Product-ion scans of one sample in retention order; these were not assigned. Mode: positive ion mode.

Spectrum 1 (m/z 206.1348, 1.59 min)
* 206.138 100
* 189.133 5
* 188.125 17
* 188.065 5
* 145.913 5
* 103.072 5
* 102.052 10
* 76.074 6

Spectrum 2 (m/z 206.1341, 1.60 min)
* 206.136 100
* 188.124 11
* 188.075 10
* 186.961 8
* 170.118 4
* 154.018 5
* 145.942 8
* 126.089 7
* 102.056 10
* 95.084 11
* 76.073 8

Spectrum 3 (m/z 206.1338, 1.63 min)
* 206.137 100
* 188.127 22
* 171.119 4
* 170.063 3
* 104.021 4
* 102.051 4

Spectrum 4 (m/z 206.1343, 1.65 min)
* 206.137 100
* 189.121 5
* 189.064 4
* 188.122 12
* 186.955 5
* 170.115 5
* 160.134 4
* 152.112 9
* 146.058 6
* 146.002 4
* 144.074 5
* 143.993 8

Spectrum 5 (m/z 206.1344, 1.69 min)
* 206.137 100
* 188.129 8
* 170.115 3
* 170.092 4
* 143.103 5
* 124.073 4
* 102.053 11

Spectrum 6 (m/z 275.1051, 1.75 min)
* 275.107 100
* 273.164 14
* 259.106 22
* 257.256 26
* 233.014 22
* 230.910 5
* 113.962 25
* 111.040 23

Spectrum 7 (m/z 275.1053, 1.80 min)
* 273.174 66
* 259.106 45
* 140.910 78
* 126.052 100

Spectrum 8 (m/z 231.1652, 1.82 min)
* 231.168 100
* 207.022 5
* 186.111 7
* 149.020 12

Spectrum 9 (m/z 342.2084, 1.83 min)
* 342.209 87
* 340.115 37
* 302.948 12
* 302.134 4
* 298.846 7
* 298.225 22
* 297.156 100
* 296.169 24
* 283.056 23
* 263.156 28
* 235.116 18
* 173.128 24

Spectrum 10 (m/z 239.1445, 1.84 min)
* 239.148 100
* 224.044 4
* 223.095 7
* 221.143 8
* 177.108 18
* 151.093 5
* 134.091 8
* 133.084 15
* 130.080 6
* 89.056 11

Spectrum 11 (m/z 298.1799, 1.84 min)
* 283.153 21
* 263.980 34
* 263.236 18
* 257.201 15
* 255.124 19
* 254.134 17
* 253.126 100
* 251.148 18
* 245.117 14
* 229.152 17
* 188.129 18
* 177.115 24
* 155.080 28
* 89.057 17

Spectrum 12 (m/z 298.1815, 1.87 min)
* 283.194 14
* 281.161 13
* 263.150 14
* 255.953 10
* 255.125 11
* 254.127 9
* 253.127 100
* 235.116 11
* 222.112 12
* 207.137 14
* 207.109 13
* 133.080 9
* 131.068 22
* 103.037 12

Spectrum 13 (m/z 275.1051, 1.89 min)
* 273.171 26
* 270.034 22
* 239.197 37
* 234.868 34
* 234.031 33
* 230.055 32
* 228.968 30
* 218.105 14
* 217.101 100
* 217.032 29
* 188.108 43
* 109.098 46

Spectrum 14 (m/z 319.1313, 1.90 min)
* 319.134 100
* 317.211 3
* 306.731 2
* 303.142 15
* 302.145 5
* 282.097 13
* 260.110 6
* 203.118 12
* 184.064 7
* 89.056 11

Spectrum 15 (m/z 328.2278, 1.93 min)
* 328.232 97
* 294.139 12
* 292.229 16
* 284.135 12
* 283.173 100
* 248.110 19
* 221.135 12
* 202.129 11
* 191.937 16
* 177.139 15
* 177.108 12
* 140.064 19
* 135.044 16
* 99.042 19

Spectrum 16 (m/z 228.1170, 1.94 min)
* 228.121 100
* 193.147 4
* 168.061 11
* 145.928 7
* 100.110 16

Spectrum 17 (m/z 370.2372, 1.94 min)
* 370.239 100
* 327.220 4
* 308.209 5
* 272.066 5
* 224.126 3
* 221.154 6
* 220.145 10
* 217.147 4
* 210.837 5
* 190.047 7
* 167.099 8
* 156.094 7
* 132.098 12
* 86.100 5

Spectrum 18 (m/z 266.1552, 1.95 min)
* 238.180 76
* 231.119 50
* 120.080 100
* 89.055 36

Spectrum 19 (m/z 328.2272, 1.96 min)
* 326.145 6
* 310.191 6
* 291.123 10
* 284.173 12
* 283.172 100
* 267.280 8
* 266.983 5
* 247.122 12
* 239.152 7
* 223.056 6
* 207.094 6
* 200.067 6
* 116.077 6
* 89.057 6

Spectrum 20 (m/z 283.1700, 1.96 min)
* 283.174 100
* 281.098 12
* 248.144 16
* 247.238 13
* 218.132 19
* 203.100 16
* 196.132 13
* 177.108 32
* 153.123 13
* 133.082 36
* 131.048 15
* 127.116 20
* 106.071 20
* 89.058 15

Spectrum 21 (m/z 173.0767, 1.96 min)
* 173.078 100
* 153.994 25
* 132.002 25
* 111.040 28

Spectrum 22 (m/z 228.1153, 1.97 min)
* 228.118 100
* 209.185 17
* 187.918 19
* 181.943 11
* 169.045 20
* 145.934 18
* 86.094 23

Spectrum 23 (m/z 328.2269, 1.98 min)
* 310.180 7
* 292.181 6
* 287.003 4
* 284.175 14
* 284.146 6
* 283.174 100
* 247.116 26
* 239.093 4
* 228.130 6
* 179.088 5
* 177.111 5
* 155.084 5
* 133.086 19
* 89.056 7

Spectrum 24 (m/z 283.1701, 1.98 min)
* 283.174 100
* 247.119 13
* 240.154 12
* 239.246 7
* 177.109 11
* 133.110 8
* 133.085 19
* 99.114 10
* 89.059 22

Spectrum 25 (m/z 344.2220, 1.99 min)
* 327.154 20
* 326.212 18
* 263.146 100
* 262.126 13
* 252.145 21
* 251.142 13
* 245.000 16
* 243.010 19
* 227.178 17
* 175.095 62
* 174.136 16
* 147.068 19
* 140.066 48
* 87.040 25

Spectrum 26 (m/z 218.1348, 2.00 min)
* 218.136 100
* 200.127 17
* 188.068 19
* 177.933 11
* 144.077 13
* 130.017 15
* 123.080 16
* 88.073 14

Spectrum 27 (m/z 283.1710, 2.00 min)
* 283.172 100
* 267.164 5
* 239.148 26
* 195.122 7
* 188.152 9
* 178.117 8
* 177.162 7
* 177.108 24
* 168.108 6
* 158.097 11
* 133.880 3
* 133.085 45
* 89.057 21

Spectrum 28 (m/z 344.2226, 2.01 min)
* 344.227 100
* 342.209 25
* 311.072 17
* 298.156 18
* 288.147 27
* 281.153 19
* 264.125 26
* 263.141 62
* 219.115 23
* 201.119 21
* 191.098 19
* 175.097 33
* 140.065 30
* 87.040 17

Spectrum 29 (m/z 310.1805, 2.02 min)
* 294.255 20
* 292.173 34
* 283.192 37
* 282.170 36
* 264.170 50
* 252.047 13
* 248.140 57
* 215.026 19
* 214.087 37
* 204.119 100
* 188.107 62
* 160.090 79
* 132.101 46
* 116.068 58

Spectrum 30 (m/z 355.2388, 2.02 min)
* 326.217 9
* 311.187 10
* 310.185 100
* 293.174 9
* 282.181 11
* 240.146 11
* 239.140 12
* 229.113 9
* 205.126 13
* 204.119 35
* 176.116 13
* 173.928 7

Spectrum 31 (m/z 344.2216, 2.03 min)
* 342.212 34
* 326.220 100
* 300.142 24
* 297.152 88
* 281.159 28
* 264.167 23
* 263.145 97
* 245.130 32
* 196.125 28
* 185.095 30
* 175.112 28
* 175.094 46
* 140.057 23
* 133.085 22

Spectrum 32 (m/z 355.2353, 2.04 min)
* 353.144 21
* 311.188 30
* 310.184 100
* 297.148 14
* 283.197 16
* 282.340 21
* 270.948 16
* 232.147 21
* 205.126 16
* 204.129 27
* 192.926 20
* 160.092 32
* 116.068 14
* 114.057 19

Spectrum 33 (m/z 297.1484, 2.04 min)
* 283.171 65
* 280.168 60
* 278.000 47
* 273.008 45
* 257.252 74
* 240.105 48
* 228.121 55
* 175.094 69
* 174.001 54
* 163.033 55
* 158.962 100
* 139.073 72
* 103.041 53
* 101.068 54

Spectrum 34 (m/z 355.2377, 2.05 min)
* 355.242 12
* 340.194 11
* 311.186 16
* 310.191 100
* 292.156 11
* 282.196 34
* 265.189 12
* 255.117 12
* 204.123 28
* 177.113 10
* 161.085 14
* 160.095 23
* 116.075 22
* 89.057 17

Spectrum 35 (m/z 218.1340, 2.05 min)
* 218.137 100
* 210.893 3
* 200.122 14
* 183.133 10
* 175.003 1
* 173.079 6
* 172.027 5
* 88.072 5

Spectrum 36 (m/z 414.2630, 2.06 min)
* 414.269 100
* 394.241 51
* 389.219 23
* 380.189 29
* 359.222 21
* 317.190 26
* 317.114 30
* 315.981 24
* 279.147 27
* 228.116 67
* 176.129 41
* 116.030 31
* 112.075 24
* 101.057 23

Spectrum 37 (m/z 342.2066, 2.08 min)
* 324.152 58
* 297.160 92
* 296.221 37
* 293.170 44
* 263.149 60
* 250.156 35
* 240.244 36
* 237.142 39
* 208.066 36
* 201.121 45
* 175.092 100
* 140.066 42
* 130.046 42
* 87.061 45

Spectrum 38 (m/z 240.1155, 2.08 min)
* 203.025 69
* 85.097 100

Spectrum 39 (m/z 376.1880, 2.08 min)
* 376.191 100
* 371.901 8
* 357.221 7
* 356.172 4
* 333.073 13
* 332.165 9
* 313.208 7
* 310.861 9
* 262.143 9
* 239.079 4
* 228.108 8
* 211.106 11
* 144.096 8
* 131.083 10

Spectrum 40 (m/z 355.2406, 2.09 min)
* 355.242 22
* 338.414 48
* 338.208 23
* 336.206 37
* 314.837 23
* 310.184 100
* 282.189 23
* 249.158 30
* 204.117 29
* 191.028 33
* 161.071 32
* 160.096 73
* 123.987 30
* 96.041 27

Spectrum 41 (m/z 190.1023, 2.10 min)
* 190.104 34
* 186.194 6
* 183.988 7
* 172.113 17
* 172.085 8
* 149.965 8
* 145.079 4
* 144.992 8
* 144.098 100

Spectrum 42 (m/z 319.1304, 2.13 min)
* 317.214 17
* 303.131 20
* 303.039 15
* 302.113 33
* 283.266 17
* 283.133 22
* 261.127 90
* 259.118 24
* 233.092 18
* 228.117 26
* 206.138 21
* 201.115 17
* 188.069 45
* 171.093 100

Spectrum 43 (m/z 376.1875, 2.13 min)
* 376.192 100
* 374.199 12
* 374.150 7
* 332.985 8
* 332.183 9
* 331.200 9
* 318.133 8
* 307.832 12
* 303.182 12
* 279.089 9
* 228.116 6
* 161.117 17
* 89.060 17

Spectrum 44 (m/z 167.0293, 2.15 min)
* 150.121 6
* 150.061 14
* 150.027 11
* 149.114 100
* 149.021 28
* 133.042 11
* 131.104 16
* 127.011 15
* 123.043 14
* 117.090 28
* 105.036 41
* 79.054 13

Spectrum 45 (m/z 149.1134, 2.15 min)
* 149.112 29
* 139.037 26
* 131.104 73
* 121.023 9
* 117.088 100

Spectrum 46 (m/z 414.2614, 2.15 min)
* 412.371 26
* 399.219 35
* 392.182 43
* 358.185 25
* 353.097 36
* 332.206 26
* 294.190 26
* 264.179 43
* 253.100 28
* 238.179 29
* 229.122 55
* 228.119 54
* 227.050 24
* 220.153 100

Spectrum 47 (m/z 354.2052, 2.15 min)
* 336.207 14
* 334.183 20
* 316.118 12
* 311.231 16
* 311.183 30
* 311.127 14
* 310.184 100
* 307.018 15
* 264.187 14
* 260.013 21
* 249.147 12
* 204.120 23
* 185.047 17
* 158.102 16

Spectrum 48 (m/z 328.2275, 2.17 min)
* 328.231 62
* 314.840 3
* 311.177 3
* 284.225 2
* 284.184 8
* 283.173 100
* 241.001 3
* 240.149 3
* 221.142 2
* 196.097 3
* 177.109 4
* 148.036 3
* 133.085 12
* 129.096 2

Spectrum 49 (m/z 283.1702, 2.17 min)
* 283.172 100
* 267.179 3
* 266.175 4
* 265.089 3
* 239.151 4
* 223.091 4
* 221.136 3
* 195.119 5
* 177.111 22
* 134.088 3
* 133.112 4
* 133.083 60
* 130.087 3
* 89.056 12

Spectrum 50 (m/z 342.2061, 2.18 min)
* 342.209 100
* 326.186 7
* 325.157 6
* 323.138 10
* 298.178 9
* 297.156 82
* 269.176 7
* 253.099 8
* 191.091 6
* 177.105 12
* 163.088 6
* 133.084 6
* 123.082 7
* 103.036 18

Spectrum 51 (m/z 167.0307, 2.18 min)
* 167.033 100
* 149.115 36
* 149.029 11
* 127.844 5
* 125.983 13
* 120.076 10

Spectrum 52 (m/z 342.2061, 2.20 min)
* 342.210 69
* 324.194 23
* 297.218 41
* 297.155 100
* 279.999 27
* 236.125 30
* 235.122 27
* 222.048 34
* 207.123 21
* 192.097 27
* 191.088 53
* 177.094 21
* 121.086 24
* 86.056 24

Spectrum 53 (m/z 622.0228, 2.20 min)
* 622.027 100
* 606.698 9
* 540.000 9
* 539.976 9
* 413.970 14
* 373.969 14
* 345.203 7
* 329.219 11
* 311.953 10
* 289.944 10
* 248.921 10
* 239.118 9
* 227.937 7
* 182.052 9

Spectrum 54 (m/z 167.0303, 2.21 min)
* 167.034 100
* 149.120 27
* 131.108 32
* 125.989 17
* 79.049 23

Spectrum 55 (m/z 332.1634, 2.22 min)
* 332.168 100
* 312.141 12
* 275.121 10
* 274.101 7
* 272.146 9
* 268.991 7
* 259.006 10
* 246.011 13
* 230.993 10
* 157.117 14
* 127.036 12

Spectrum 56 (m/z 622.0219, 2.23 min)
* 622.026 100
* 607.377 7
* 540.014 8
* 499.301 6
* 475.988 12
* 455.979 6
* 413.996 6
* 351.959 5
* 269.935 13
* 242.146 6
* 205.098 6
* 198.126 6
* 171.115 5
* 139.078 6

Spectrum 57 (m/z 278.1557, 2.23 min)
* 278.159 14
* 261.083 11
* 259.114 12
* 238.066 8
* 235.243 2
* 234.136 4
* 188.125 100

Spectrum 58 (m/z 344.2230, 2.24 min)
* 344.228 19
* 328.201 13
* 327.200 100
* 325.211 2
* 263.174 2
* 247.116 2
* 239.143 2
* 221.143 4
* 195.117 2
* 177.108 5
* 134.089 2
* 133.082 14
* 104.039 2
* 89.059 8

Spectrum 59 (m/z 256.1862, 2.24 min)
* 256.190 100
* 241.065 2
* 239.192 2
* 239.091 3
* 238.178 24
* 238.137 2
* 222.185 4
* 220.165 3
* 198.147 2
* 107.089 3

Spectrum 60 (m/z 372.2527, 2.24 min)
* 372.257 100
* 354.211 61
* 339.175 5
* 336.203 20
* 328.203 25
* 327.200 86
* 248.146 10
* 204.124 6
* 196.025 5
* 178.110 6
* 177.113 6
* 160.094 12
* 133.087 10
* 89.057 10

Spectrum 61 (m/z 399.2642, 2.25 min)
* 384.886 4
* 384.223 5
* 382.210 5
* 355.415 5
* 355.217 15
* 354.210 100
* 293.173 8
* 292.175 15
* 278.158 5
* 248.149 8
* 204.122 34
* 160.093 11
* 146.066 5
* 116.070 15

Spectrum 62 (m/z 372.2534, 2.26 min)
* 372.258 100
* 355.209 7
* 354.211 13
* 336.200 12
* 328.203 15
* 327.200 89
* 283.166 4
* 248.146 5
* 177.108 4
* 160.098 10
* 133.085 12
* 118.084 6
* 115.049 4
* 89.058 4

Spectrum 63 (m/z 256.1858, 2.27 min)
* 256.188 100
* 241.105 1
* 240.188 1
* 239.178 2
* 238.177 22
* 221.168 1
* 220.169 5
* 214.153 2
* 212.157 2
* 181.085 1
* 167.071 1
* 152.113 1
* 143.084 1
* 127.074 1

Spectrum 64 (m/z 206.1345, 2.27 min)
* 206.136 100
* 195.895 1
* 189.127 6
* 188.130 16
* 183.974 6
* 170.114 13
* 169.082 4
* 152.107 6
* 115.074 6
* 102.051 7
* 81.037 8
* 76.078 8

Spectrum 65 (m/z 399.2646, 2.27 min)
* 384.218 32
* 356.222 15
* 355.214 16
* 354.212 100
* 352.192 19
* 326.213 28
* 319.171 16
* 283.173 17
* 239.147 14
* 220.156 21
* 211.108 14
* 204.124 18
* 160.093 21
* 116.071 15

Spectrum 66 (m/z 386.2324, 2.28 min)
* 386.235 100
* 368.189 88
* 367.176 19
* 350.223 23
* 341.171 34
* 340.195 28
* 327.204 17
* 313.178 18
* 214.130 28
* 177.105 21
* 177.080 24
* 175.119 18
* 130.048 32
* 102.050 21

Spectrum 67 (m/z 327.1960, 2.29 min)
* 327.201 100
* 307.141 4
* 285.286 8
* 283.178 15
* 265.164 7
* 221.146 5
* 219.126 5
* 211.139 5
* 177.108 23
* 151.071 7
* 133.084 52
* 98.988 4
* 89.058 29
* 86.064 4

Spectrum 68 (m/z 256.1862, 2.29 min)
* 256.189 100
* 241.106 6
* 240.121 3
* 239.178 7
* 238.178 13
* 223.103 3
* 220.168 6
* 202.154 5
* 164.158 2
* 153.126 6
* 145.046 6
* 105.066 5
* 103.071 5

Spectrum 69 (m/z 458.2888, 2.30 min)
* 458.293 100
* 456.746 37
* 456.257 28
* 417.231 24
* 370.250 21
* 289.176 22
* 286.106 23
* 262.101 22
* 256.128 28
* 234.150 21
* 191.107 30
* 155.086 22
* 130.048 24
* 120.083 24

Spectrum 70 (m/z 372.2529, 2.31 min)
* 372.258 100
* 354.213 14
* 328.202 13
* 327.198 64
* 326.223 2
* 283.174 3
* 204.120 3
* 177.112 8
* 175.090 2
* 160.094 3
* 133.100 2
* 133.084 5
* 101.114 3
* 89.057 10

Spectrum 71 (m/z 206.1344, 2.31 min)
* 206.137 100
* 191.924 2
* 189.133 6
* 188.125 16
* 186.954 5
* 170.117 13

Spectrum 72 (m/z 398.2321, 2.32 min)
* 384.225 21
* 356.208 22
* 355.220 26
* 354.211 38
* 336.206 33
* 327.189 23
* 292.175 86
* 283.169 26
* 248.148 100
* 204.125 44
* 161.110 22
* 160.093 91
* 144.058 20
* 116.074 53

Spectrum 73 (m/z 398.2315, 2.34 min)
* 398.235 100
* 381.235 15
* 377.710 10
* 370.234 13
* 355.205 12
* 354.215 55
* 336.207 15
* 317.158 12
* 292.162 10
* 276.147 11
* 249.156 13
* 248.146 44
* 204.117 16
* 160.092 18

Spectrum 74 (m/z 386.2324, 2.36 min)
* 386.237 100
* 368.227 5
* 350.216 5
* 342.181 11
* 341.177 60
* 313.180 6
* 236.125 8
* 235.119 4
* 221.139 5
* 177.106 4
* 174.108 5
* 133.084 5
* 103.036 13
* 89.050 4

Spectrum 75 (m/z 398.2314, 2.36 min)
* 398.233 79
* 380.228 12
* 355.186 11
* 354.278 9
* 354.208 100
* 326.219 22
* 317.163 11
* 292.180 14
* 249.153 9
* 248.147 48
* 244.076 9
* 204.120 40
* 160.097 16
* 116.058 10

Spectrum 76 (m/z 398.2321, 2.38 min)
* 398.234 100
* 380.233 22
* 355.158 15
* 354.213 43
* 337.197 10
* 336.195 16
* 326.217 11
* 294.181 13
* 292.174 50
* 249.148 11
* 248.148 57
* 220.156 10
* 204.120 37
* 160.094 32

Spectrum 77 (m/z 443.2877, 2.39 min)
* 428.251 5
* 400.251 5
* 399.240 22
* 398.235 100
* 380.229 5
* 370.244 6
* 336.204 11
* 292.172 19
* 248.147 11
* 205.122 4
* 204.123 29
* 182.124 5
* 168.067 4
* 160.094 17

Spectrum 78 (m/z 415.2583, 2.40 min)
* 400.241 5
* 399.241 22
* 398.237 100
* 380.232 8
* 371.241 5
* 370.241 13
* 356.916 4
* 336.198 6
* 292.175 15
* 264.180 6
* 248.148 7
* 204.123 17
* 176.126 9
* 160.094 9

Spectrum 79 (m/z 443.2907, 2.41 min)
* 428.244 12
* 399.240 13
* 398.238 100
* 380.228 12
* 370.257 6
* 365.234 6
* 292.175 12
* 270.131 7
* 249.147 6
* 248.147 18
* 234.134 6
* 220.157 6
* 204.121 19
* 160.097 18

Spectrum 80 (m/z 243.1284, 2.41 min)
* 231.034 6
* 201.997 11
* 198.127 32
* 197.131 100
* 196.108 18
* 133.094 10
* 132.101 55
* 86.095 49

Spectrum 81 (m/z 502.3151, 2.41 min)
* 502.318 100
* 377.228 12
* 293.147 14
* 292.044 12
* 289.173 13
* 273.152 13
* 270.127 14
* 263.065 11
* 252.155 15
* 187.111 13
* 182.128 11
* 143.064 13
* 133.103 11
* 123.077 12

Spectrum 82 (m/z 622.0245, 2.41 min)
* 622.030 100
* 540.011 13
* 477.976 9
* 372.212 9
* 290.687 8
* 287.115 8
* 269.937 9
* 265.172 9
* 227.977 7
* 225.933 7
* 200.116 13
* 161.092 7
* 156.097 8
* 93.068 13

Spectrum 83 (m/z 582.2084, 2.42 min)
* 548.992 58
* 502.322 84
* 483.272 40
* 460.303 51
* 458.312 100
* 432.262 40
* 431.185 46
* 347.695 42
* 336.159 41
* 279.156 48
* 211.138 54
* 189.126 44
* 171.115 47
* 83.051 82

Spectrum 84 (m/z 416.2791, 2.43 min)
* 416.285 100
* 414.717 2
* 399.241 3
* 398.235 10
* 372.232 10
* 371.227 56
* 370.241 3
* 327.197 3
* 304.167 2
* 288.861 2
* 160.096 2
* 134.086 2
* 133.085 5
* 103.035 2

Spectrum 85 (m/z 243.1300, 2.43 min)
* 243.128 100
* 225.123 39
* 224.994 15
* 198.143 20
* 197.182 15
* 197.126 77
* 170.060 14
* 132.098 94
* 130.099 11
* 129.065 18
* 84.043 14

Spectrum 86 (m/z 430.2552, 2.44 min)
* 428.248 38
* 413.254 21
* 412.284 27
* 412.218 94
* 394.240 26
* 385.204 31
* 350.215 32
* 338.228 22
* 324.202 25
* 306.191 34
* 235.121 28
* 218.133 100
* 174.115 32
* 99.050 21

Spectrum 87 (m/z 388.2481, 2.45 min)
* 388.253 35
* 373.231 3
* 372.230 18
* 371.226 100
* 353.210 1
* 327.199 1
* 283.172 2
* 265.163 2
* 221.136 4
* 178.119 1
* 177.110 12
* 133.085 13
* 89.057 2

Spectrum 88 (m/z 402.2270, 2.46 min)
* 402.231 28
* 386.209 21
* 385.264 6
* 385.205 100
* 384.200 6
* 367.171 5
* 342.192 6
* 339.111 5
* 177.108 10
* 175.089 5
* 133.084 22
* 129.101 5
* 121.085 8
* 103.037 9

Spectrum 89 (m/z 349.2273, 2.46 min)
* 331.222 55
* 307.088 26
* 304.149 24
* 303.142 65
* 302.093 22
* 227.128 29
* 219.170 100
* 204.065 28
* 201.152 56
* 188.128 21
* 184.131 24
* 177.024 21
* 171.147 22
* 89.106 73

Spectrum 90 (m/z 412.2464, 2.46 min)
* 412.251 52
* 398.235 100
* 395.240 29
* 394.238 41
* 370.242 50
* 350.217 23
* 306.187 35
* 262.177 38
* 247.127 24
* 218.135 55
* 177.122 20
* 175.117 32
* 174.109 42
* 88.070 23

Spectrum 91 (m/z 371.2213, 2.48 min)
* 371.225 100
* 327.198 4
* 283.169 5
* 265.172 2
* 263.148 2
* 239.150 2
* 223.161 2
* 221.132 6
* 178.112 3
* 177.110 26
* 134.087 6
* 133.084 49
* 91.072 2
* 89.058 13

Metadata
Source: Homo sapiens
Mass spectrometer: maXis
Preparation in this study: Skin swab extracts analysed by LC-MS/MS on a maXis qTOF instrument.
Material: skin swab extract
Dataset: skin swabs
